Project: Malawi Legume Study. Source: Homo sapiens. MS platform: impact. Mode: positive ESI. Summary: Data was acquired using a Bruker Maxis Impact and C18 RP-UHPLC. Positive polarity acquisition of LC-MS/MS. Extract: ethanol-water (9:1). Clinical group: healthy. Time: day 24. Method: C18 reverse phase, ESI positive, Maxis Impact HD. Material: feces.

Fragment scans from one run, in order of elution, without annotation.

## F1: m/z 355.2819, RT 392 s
peak 355.281 999
peak 353.117 41
peak 337.343 34
peak 331.300 101
peak 325.156 52
peak 289.330 56
peak 286.982 34
peak 267.143 34
peak 253.113 69
peak 211.046 45
peak 131.088 34
peak 95.014 65

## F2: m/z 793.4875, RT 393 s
peak 793.490 999
peak 790.594 104
peak 790.548 122
peak 789.682 100
peak 789.531 77
peak 747.487 97
peak 731.994 53
peak 701.452 73
peak 691.436 64
peak 658.265 60
peak 643.434 49
peak 612.273 60
peak 591.163 55
peak 450.992 84
peak 439.305 53
peak 406.868 77
peak 299.986 49
peak 255.967 49
peak 172.058 51
peak 163.118 51
peak 128.077 77
peak 89.059 66

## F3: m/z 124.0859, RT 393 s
peak 124.087 999
peak 115.961 20

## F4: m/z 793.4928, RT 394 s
peak 793.487 999
peak 791.511 72
peak 789.533 127
peak 748.507 75
peak 747.507 91
peak 747.479 85
peak 737.127 72
peak 726.957 75
peak 645.952 81
peak 625.217 81
peak 574.993 78
peak 538.513 117
peak 526.298 98
peak 417.224 78
peak 348.223 94
peak 326.033 75
peak 313.277 78
peak 303.049 81
peak 241.140 81
peak 204.130 98
peak 184.074 101
peak 133.084 68

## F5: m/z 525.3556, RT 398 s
peak 525.356 999
peak 523.324 95
peak 522.365 105
peak 509.405 102
peak 421.270 145
peak 354.300 155
peak 341.298 135
peak 327.202 151
peak 274.201 95
peak 255.151 92
peak 215.143 92
peak 184.075 131
peak 177.111 168
peak 176.944 92
peak 175.131 95
peak 168.005 85
peak 166.076 105
peak 118.120 89
peak 117.090 141
peak 104.104 135
peak 99.081 105
peak 89.058 148

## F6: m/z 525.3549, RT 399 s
peak 525.350 999
peak 523.355 185
peak 522.355 110
peak 517.982 55
peak 509.398 117
peak 426.316 74
peak 359.898 76
peak 342.307 95
peak 341.304 180
peak 339.288 138
peak 330.143 57
peak 329.137 57
peak 327.209 55
peak 244.167 68
peak 218.031 59
peak 186.124 55
peak 184.070 148
peak 175.134 62
peak 133.089 83
peak 117.093 159
peak 88.040 87
peak 86.100 57

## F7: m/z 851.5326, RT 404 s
peak 851.542 999
peak 849.599 88
peak 847.577 71
peak 807.532 93
peak 805.576 97
peak 805.516 140
peak 765.818 81
peak 759.520 62
peak 673.669 55
peak 607.473 76
peak 552.537 59
peak 454.965 95
peak 434.844 88
peak 377.280 112
peak 329.204 52
peak 296.878 64
peak 288.023 76
peak 287.160 76
peak 204.126 59
peak 183.063 81
peak 87.044 52
peak 81.032 76

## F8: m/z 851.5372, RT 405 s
peak 851.541 999
peak 848.579 94
peak 847.580 77
peak 834.500 88
peak 806.376 74
peak 805.518 149
peak 747.500 91
peak 500.813 88
peak 386.937 66
peak 378.267 146
peak 377.266 162
peak 345.040 91
peak 337.102 80
peak 308.003 91
peak 275.964 72
peak 231.178 88
peak 217.082 74
peak 209.029 69
peak 198.089 80
peak 176.143 74
peak 138.051 74
peak 104.112 77

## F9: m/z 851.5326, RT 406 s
peak 851.539 999
peak 848.562 88
peak 847.582 132
peak 805.532 199
peak 766.231 78
peak 759.563 69
peak 733.347 44
peak 531.318 55
peak 519.262 52
peak 385.173 61
peak 363.918 55
peak 300.154 50
peak 297.280 46
peak 259.019 46
peak 247.952 50
peak 243.925 42
peak 226.954 73
peak 206.045 65
peak 203.129 67
peak 184.066 95
peak 95.085 42
peak 87.042 44

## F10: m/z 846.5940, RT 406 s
peak 843.484 205
peak 805.509 205
peak 797.819 230
peak 682.637 657
peak 664.643 273
peak 647.922 213
peak 454.066 196
peak 438.827 205
peak 423.243 196
peak 377.270 230
peak 377.227 256
peak 372.892 230
peak 347.190 188
peak 325.952 188
peak 294.220 230
peak 283.149 196
peak 281.040 196
peak 184.072 324
peak 168.063 196
peak 166.085 196
peak 87.044 999
peak 86.092 307

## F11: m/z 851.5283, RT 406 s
peak 851.530 999
peak 848.579 203
peak 847.591 79
peak 847.553 75
peak 811.877 56
peak 807.542 138
peak 805.515 88
peak 794.890 61
peak 712.264 84
peak 689.445 79
peak 617.462 97
peak 498.280 68
peak 408.738 77
peak 237.063 56
peak 234.131 63
peak 231.119 59
peak 219.144 68
peak 196.906 63
peak 164.114 56
peak 106.964 61
peak 99.081 79
peak 87.042 93

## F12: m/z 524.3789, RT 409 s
peak 524.380 220
peak 522.365 97
peak 521.412 83
peak 509.403 100
peak 508.297 86
peak 469.555 92
peak 445.265 109
peak 421.268 103
peak 390.312 77
peak 342.280 80
peak 341.305 532
peak 339.290 215
peak 240.780 72
peak 191.015 83
peak 184.073 999
peak 169.036 86
peak 147.049 115
peak 125.003 198
peak 117.097 72
peak 106.051 132
peak 105.004 83
peak 88.036 132

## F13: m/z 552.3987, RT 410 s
peak 550.625 291
peak 549.252 389
peak 530.974 278
peak 523.653 375
peak 486.117 347
peak 402.982 319
peak 361.880 389
peak 344.347 305
peak 297.067 278
peak 291.155 319
peak 267.183 333
peak 215.149 375
peak 213.027 402
peak 186.123 999
peak 185.992 375
peak 165.992 402
peak 131.067 333
peak 117.094 999
peak 113.063 375
peak 107.078 291
peak 84.910 319
peak 81.032 375

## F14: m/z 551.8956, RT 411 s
peak 551.898 385
peak 550.289 301
peak 549.409 421
peak 524.381 313
peak 509.381 289
peak 502.549 289
peak 389.283 337
peak 387.292 313
peak 360.272 337
peak 342.017 373
peak 313.194 470
peak 303.155 277
peak 302.208 409
peak 255.230 277
peak 245.968 301
peak 196.067 337
peak 184.074 385
peak 177.111 602
peak 175.133 397
peak 125.002 325
peak 117.092 999
peak 104.102 337

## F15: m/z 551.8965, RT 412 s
peak 543.884 291
peak 536.276 262
peak 529.029 340
peak 504.858 310
peak 462.280 291
peak 447.723 271
peak 403.805 310
peak 385.137 223
peak 319.115 369
peak 313.204 213
peak 251.180 281
peak 237.077 204
peak 234.179 369
peak 233.176 281
peak 227.142 281
peak 220.934 310
peak 215.148 310
peak 186.120 766
peak 136.931 223
peak 117.091 999
peak 107.099 213
peak 86.097 223

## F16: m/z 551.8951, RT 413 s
peak 551.892 388
peak 543.885 373
peak 540.897 388
peak 515.834 447
peak 436.872 447
peak 423.809 343
peak 412.253 343
peak 407.013 403
peak 391.152 388
peak 375.078 343
peak 306.884 418
peak 292.216 432
peak 288.189 537
peak 273.170 418
peak 216.064 328
peak 215.858 343
peak 215.152 895
peak 186.124 581
peak 164.930 447
peak 117.091 999
peak 81.024 313
peak 80.952 447

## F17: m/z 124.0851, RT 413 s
peak 124.086 999
peak 115.963 26
peak 113.968 12
peak 107.059 13
peak 97.022 32
peak 84.958 14
peak 83.060 38
peak 80.042 20

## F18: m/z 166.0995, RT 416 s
peak 166.096 747
peak 149.060 50
peak 125.071 112
peak 124.135 35
peak 124.086 999
peak 108.063 46
peak 108.007 52
peak 85.963 40
peak 84.958 108

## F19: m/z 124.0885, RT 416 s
peak 124.087 999
peak 107.060 13
peak 102.971 16
peak 84.042 13

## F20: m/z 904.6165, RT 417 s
peak 904.624 999
peak 901.532 172
peak 863.577 211
peak 852.813 172
peak 848.002 180
peak 830.041 219
peak 780.793 211
peak 717.018 180
peak 712.130 164
peak 699.385 156
peak 592.278 148
peak 579.292 172
peak 573.346 148
peak 563.795 156
peak 529.363 164
peak 511.344 195
peak 501.264 187
peak 449.258 187
peak 390.876 148
peak 374.432 164
peak 369.014 164
peak 87.043 445

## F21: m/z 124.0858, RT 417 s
peak 124.086 999
peak 97.074 14
peak 83.061 29

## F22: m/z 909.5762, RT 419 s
peak 909.578 999
peak 906.639 183
peak 905.604 170
peak 872.758 60
peak 865.571 82
peak 864.389 112
peak 845.929 82
peak 845.158 71
peak 753.887 74
peak 753.846 66
peak 697.288 93
peak 690.788 63
peak 547.238 60
peak 496.256 90
peak 469.248 68
peak 440.964 101
peak 379.021 131
peak 329.196 66
peak 283.015 60
peak 261.948 79
peak 111.086 82
peak 87.042 150

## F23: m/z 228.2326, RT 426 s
peak 228.234 999
peak 189.114 39
peak 186.105 79
peak 158.969 143
peak 97.099 141
peak 90.975 48
peak 85.101 73
peak 84.083 57

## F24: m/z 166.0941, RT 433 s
peak 166.096 999
peak 162.010 28
peak 148.113 34
peak 148.088 40
peak 125.083 73
peak 124.088 486
peak 121.066 40
peak 107.057 29

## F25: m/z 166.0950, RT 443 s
peak 166.099 999
peak 150.055 65
peak 148.089 118
peak 138.049 42
peak 125.088 86
peak 125.074 76
peak 124.086 748
peak 123.081 30
peak 122.058 38
peak 84.958 50
peak 84.043 45

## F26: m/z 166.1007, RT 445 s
peak 166.098 999
peak 149.080 54
peak 148.084 37
peak 126.027 35
peak 125.111 56
peak 125.082 149
peak 124.087 984
peak 124.063 47
peak 120.079 64
peak 108.004 56
peak 107.063 56
peak 84.042 43
peak 83.060 58

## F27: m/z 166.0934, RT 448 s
peak 149.057 53
peak 148.087 65
peak 125.084 65
peak 124.088 999
peak 124.059 80
peak 123.089 71
peak 120.078 148
peak 109.091 56
peak 81.042 151

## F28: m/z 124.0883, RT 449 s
peak 124.087 999
peak 116.973 17
peak 107.061 19
peak 84.062 11
peak 84.043 10
peak 83.059 24

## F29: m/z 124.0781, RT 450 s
peak 84.054 999
peak 81.069 709

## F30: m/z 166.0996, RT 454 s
peak 166.098 622
peak 149.081 76
peak 147.082 36
peak 125.089 61
peak 125.071 133
peak 124.086 999
peak 124.051 25
peak 121.076 34
peak 107.060 41
peak 84.040 37
peak 83.059 40

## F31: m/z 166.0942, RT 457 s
peak 166.097 999
peak 148.087 48
peak 138.071 26
peak 125.086 58
peak 124.086 466
peak 97.063 44
peak 83.057 33

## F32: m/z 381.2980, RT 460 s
peak 381.294 999
peak 379.351 55
peak 379.213 27
peak 379.171 35
peak 363.310 30
peak 361.325 25
peak 356.179 35
peak 354.999 35
peak 338.342 49
peak 309.148 47
peak 258.044 27
peak 251.127 31
peak 243.941 28
peak 238.967 44
peak 235.098 47
peak 227.172 27
peak 208.083 33
peak 184.889 36
peak 133.082 38
peak 109.100 35
peak 102.067 35
peak 87.976 28

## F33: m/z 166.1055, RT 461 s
peak 149.075 83
peak 148.084 76
peak 137.066 36
peak 126.069 61
peak 125.085 173
peak 124.086 999
peak 123.093 90
peak 84.042 56

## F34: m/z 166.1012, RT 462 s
peak 166.098 907
peak 164.082 51
peak 150.065 27
peak 148.087 68
peak 147.053 31
peak 126.083 55
peak 125.082 154
peak 124.087 999
peak 120.077 34
peak 107.061 37
peak 82.070 37
peak 80.946 31

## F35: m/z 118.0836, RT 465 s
peak 118.086 999
peak 112.956 25

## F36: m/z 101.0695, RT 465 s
peak 101.071 999
peak 83.084 41

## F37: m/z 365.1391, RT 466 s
peak 365.137 999
peak 363.181 56
peak 308.272 90
peak 298.835 53
peak 296.865 90
peak 283.092 116
peak 277.146 60
peak 265.151 83
peak 260.083 70
peak 252.881 56
peak 242.851 90
peak 236.997 60
peak 226.950 166
peak 185.892 73
peak 173.056 73
peak 169.042 86
peak 149.026 63
peak 148.991 100
peak 90.977 66
peak 87.046 90

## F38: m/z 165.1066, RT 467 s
peak 148.088 215
peak 146.096 59
peak 125.091 72
peak 125.058 62
peak 124.086 999
peak 123.093 72
peak 123.082 48
peak 107.062 43
peak 91.051 51
peak 84.042 118
peak 81.041 56

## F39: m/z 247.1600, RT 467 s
peak 247.162 134
peak 204.975 61
peak 203.891 53
peak 189.988 50
peak 148.082 129
peak 125.088 82
peak 124.088 999
peak 115.053 76
peak 109.064 61
peak 80.946 73

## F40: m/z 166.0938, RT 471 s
peak 166.097 999
peak 150.067 24
peak 150.049 19
peak 149.960 19
peak 149.106 26
peak 148.090 112
peak 148.054 17
peak 138.106 27
peak 126.066 16
peak 125.071 101
peak 124.086 650
peak 122.096 21
peak 121.974 16
peak 108.004 29
peak 107.059 45

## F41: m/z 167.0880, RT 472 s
peak 151.011 54
peak 150.056 85
peak 149.135 65
peak 148.085 59
peak 126.070 87
peak 125.071 102
peak 124.087 999
peak 122.088 48
peak 120.082 73
peak 84.040 93
peak 80.999 79
peak 80.947 59

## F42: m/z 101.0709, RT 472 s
peak 101.071 999
peak 98.007 114

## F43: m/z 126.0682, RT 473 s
peak 126.068 999
peak 124.084 205
peak 116.975 92
peak 98.093 76
peak 85.038 185

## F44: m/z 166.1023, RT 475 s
peak 150.068 59
peak 148.113 30
peak 139.044 33
peak 134.057 27
peak 125.984 24
peak 125.091 112
peak 124.086 999
peak 123.080 37
peak 121.080 23
peak 84.046 28
peak 83.060 78
peak 81.044 36

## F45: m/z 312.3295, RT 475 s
peak 312.327 999
peak 310.149 80
peak 295.050 71
peak 293.152 47
peak 271.288 103
peak 270.278 192
peak 262.860 47
peak 242.922 82
peak 242.841 68
peak 175.066 77
peak 169.062 50
peak 149.068 65
peak 127.144 47
peak 89.056 62

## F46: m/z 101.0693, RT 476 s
peak 101.070 999
peak 83.086 146

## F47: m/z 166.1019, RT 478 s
peak 162.020 44
peak 154.049 37
peak 149.080 61
peak 148.086 65
peak 125.978 61
peak 125.089 68
peak 124.086 999
peak 121.102 62
peak 120.080 36
peak 83.059 34
peak 82.023 50
peak 81.041 33

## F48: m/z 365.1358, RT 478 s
peak 365.138 999
peak 316.961 53
peak 306.178 59
peak 298.969 45
peak 270.892 79
peak 252.874 76
peak 243.105 51
peak 233.068 62
peak 226.949 168
peak 222.971 59
peak 215.083 48
peak 213.989 73
peak 158.954 73
peak 145.935 59
peak 137.054 70
peak 135.121 59
peak 98.985 65
peak 90.977 56
peak 80.948 59

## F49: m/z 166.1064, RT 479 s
peak 148.086 198
peak 143.996 58
peak 125.085 200
peak 124.087 999
peak 107.068 96

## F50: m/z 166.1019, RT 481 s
peak 166.098 999
peak 151.064 22
peak 148.095 69
peak 126.092 21
peak 125.081 29
peak 124.087 447
peak 123.091 34
peak 109.074 21
peak 107.061 97
peak 83.041 27

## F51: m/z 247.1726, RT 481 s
peak 231.126 75
peak 221.144 78
peak 207.146 48
peak 200.821 55
peak 189.008 50
peak 178.012 55
peak 165.111 110
peak 148.082 98
peak 125.085 71
peak 124.086 999
peak 107.063 62
peak 85.039 64

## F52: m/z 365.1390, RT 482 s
peak 365.140 999
peak 363.170 80
peak 347.195 32
peak 318.126 39
peak 307.159 39
peak 304.064 37
peak 266.865 51
peak 245.119 67
peak 237.116 37
peak 227.090 37
peak 226.953 71
peak 215.084 51
peak 206.866 41
peak 205.087 57
peak 203.103 32
peak 203.034 37
peak 193.040 53
peak 184.089 37
peak 179.065 44
peak 158.959 51
peak 95.085 37
peak 90.979 135

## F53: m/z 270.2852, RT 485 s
peak 247.114 273
peak 231.141 263
peak 230.139 999
peak 210.215 221
peak 199.109 347
peak 190.975 200
peak 168.038 221
peak 128.107 189
peak 126.029 326
peak 123.046 231
peak 116.113 263
peak 85.061 221

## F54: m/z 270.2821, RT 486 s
peak 270.281 999
peak 231.074 37
peak 230.140 77
peak 212.204 20
peak 184.885 26
peak 175.147 29
peak 168.038 37
peak 160.990 21
peak 149.071 34
peak 149.035 24
peak 144.073 27
peak 126.027 27

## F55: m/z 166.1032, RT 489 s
peak 149.135 26
peak 149.077 24
peak 148.090 41
peak 148.068 31
peak 126.077 43
peak 125.073 95
peak 124.087 999
peak 123.093 52
peak 123.011 36
peak 120.083 20
peak 84.042 49
peak 83.061 23
peak 82.048 29

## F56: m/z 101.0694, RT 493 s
peak 101.071 999
peak 89.005 68
peak 83.086 114

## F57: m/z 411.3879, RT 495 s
peak 409.320 64
peak 393.341 48
peak 377.346 53
peak 367.817 48
peak 366.869 62
peak 361.330 44
peak 351.182 83
peak 293.144 46
peak 267.267 44
peak 253.142 85
peak 252.879 48
peak 237.115 53
peak 216.924 44
peak 198.958 62
peak 170.011 67
peak 140.960 44
peak 129.116 55
peak 127.113 163
peak 110.100 149
peak 109.102 999
peak 97.105 64
peak 83.088 76

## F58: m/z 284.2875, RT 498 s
peak 268.305 430
peak 262.008 292
peak 240.921 400
peak 226.954 277
peak 226.131 338
peak 187.168 292
peak 148.937 307
peak 125.097 384
peak 123.082 261
peak 123.039 369
peak 111.120 353
peak 97.101 999
peak 80.951 323

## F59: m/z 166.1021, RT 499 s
peak 166.100 875
peak 150.065 29
peak 149.091 40
peak 148.080 60
peak 126.076 35
peak 125.087 49
peak 125.074 24
peak 124.087 999
peak 124.058 60
peak 123.091 32
peak 123.019 29
peak 84.045 51

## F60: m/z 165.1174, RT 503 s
peak 165.116 384
peak 149.092 88
peak 148.088 80
peak 148.049 72
peak 134.059 38
peak 124.086 999
peak 123.092 64
peak 107.062 128
peak 84.046 48
peak 83.057 86
peak 81.040 40

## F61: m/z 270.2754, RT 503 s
peak 230.142 999
peak 211.045 380
peak 194.090 295
peak 191.184 830
peak 184.884 267
peak 155.092 633
peak 148.088 675
peak 147.085 338
peak 135.001 507
peak 132.867 352
peak 93.072 478

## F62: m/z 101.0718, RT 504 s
peak 101.071 999
peak 83.087 128

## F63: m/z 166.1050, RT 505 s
peak 148.086 88
peak 138.056 36
peak 125.092 133
peak 124.089 999
peak 124.044 51
peak 108.004 39
peak 107.059 34
peak 84.045 136
peak 83.062 100
